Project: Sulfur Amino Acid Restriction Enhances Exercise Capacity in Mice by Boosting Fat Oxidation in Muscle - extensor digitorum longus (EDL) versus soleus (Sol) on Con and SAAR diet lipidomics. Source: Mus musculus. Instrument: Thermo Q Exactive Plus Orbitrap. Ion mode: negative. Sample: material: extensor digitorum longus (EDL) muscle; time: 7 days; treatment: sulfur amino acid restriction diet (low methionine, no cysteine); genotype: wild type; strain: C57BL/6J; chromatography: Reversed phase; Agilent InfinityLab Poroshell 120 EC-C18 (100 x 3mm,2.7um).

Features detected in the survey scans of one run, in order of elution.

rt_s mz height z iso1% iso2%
926 826.557 4.1e5 1 49 -
926 954.642 2.1e5 - - -
926 282.280 1.7e5 - - -
926 694.561 1.4e5 - - -
928 650.554 7.2e5 1 45 45
928 876.712 7.1e5 1 65 27
928 668.547 5.9e5 1 51 -
928 686.571 4.5e5 1 50 -
928 628.040 4.5e5 - - -
928 682.563 3.9e5 1 56 -
928 627.038 3.8e5 - - -
928 763.718 3.5e5 1 50 -
928 600.052 3.3e5 - - -
928 696.579 3.1e5 1 65 -
928 682.603 2.2e5 - - -
928 308.296 2.2e5 - - -
928 609.556 2.1e5 - - -
928 692.478 2.1e5 - - -
928 627.067 2.1e5 - - -
928 733.497 1.6e5 - - -
928 840.659 1.5e5 - - -
928 564.967 1.4e5 - - -
928 563.423 1.4e5 - - -
928 730.565 1.4e5 - - -
928 666.569 1.3e5 - - -
929 714.544 1.2e6 1 44 17
929 654.568 1.0e6 1 37 16
929 599.489 1.0e6 - - -
929 986.769 6.7e5 1 69 26
929 890.728 6.4e5 1 61 22
929 830.692 5.0e5 1 51 -
929 640.552 4.2e5 - - -
929 862.696 3.8e5 - - -
929 722.525 3.7e5 - - -
929 696.486 3.6e5 - - -
929 804.613 3.2e5 - - -
929 592.530 2.9e5 1 40 -
929 858.721 2.8e5 1 55 -
929 688.553 2.8e5 - - -
929 846.792 2.5e5 - - -
929 747.517 2.3e5 - - -
929 710.593 2.3e5 - - -
929 668.581 2.3e5 - - -
929 839.555 2.2e5 - - -
929 694.602 2.0e5 - - -
929 940.565 2.0e5 1 68 -
929 658.516 1.9e5 - - -
929 591.533 1.5e5 - - -
929 754.566 1.2e5 - - -
930 704.551 1.2e6 1 46 -
930 706.561 6.9e5 1 45 -
930 904.742 4.2e5 1 69 -
930 643.497 2.2e5 - - -
930 649.556 2.0e5 - - -
930 590.534 1.7e5 - - -
930 607.543 1.7e5 - - -
930 708.578 1.6e5 - - -
932 932.317 7.0e5 1 34 -
932 946.917 4.9e5 1 78 -
932 876.573 3.8e5 1 71 -
932 806.628 2.8e5 1 75 -
932 762.509 2.6e5 - - -
932 699.520 2.1e5 - - -
932 866.588 2.1e5 - - -
932 647.573 1.4e5 - - -
932 777.255 1.2e5 - - -
932 601.990 1.1e5 - - -
933 866.673 8.9e5 - - -
933 517.405 7.1e5 1 41 -
933 627.304 4.6e5 1 55 -
933 567.281 4.2e5 1 52 -
933 670.540 1.6e5 - - -
936 481.426 1.2e6 1 33 -
936 653.526 1.1e6 1 41 49
936 749.559 7.7e5 - - -
936 861.537 2.1e5 - - -
937 927.678 1.2e6 - - -
937 867.677 5.1e5 - - -
937 869.647 4.9e5 - - -
937 491.484 4.3e5 - - -
937 748.387 3.9e5 - - -
937 709.562 2.9e5 - - -
937 728.642 2.8e5 - - -
937 863.698 2.7e5 - - -
937 903.631 1.7e5 - - -
937 731.609 1.5e5 - - -
939 842.630 9.3e5 1 57 -
939 672.487 8.9e5 1 40 -
939 377.086 8.1e5 - - -
939 675.561 5.9e5 1 45 39
939 900.572 4.5e5 1 51 -
939 571.498 3.8e5 1 42 -
939 404.105 3.5e5 - - -
939 663.630 3.4e5 - - -
939 271.119 3.1e5 - - -
939 691.662 2.8e5 - - -
939 490.302 2.8e5 - - -
939 201.077 2.6e5 - - -
939 766.615 2.5e5 - - -
939 698.606 2.4e5 - - -
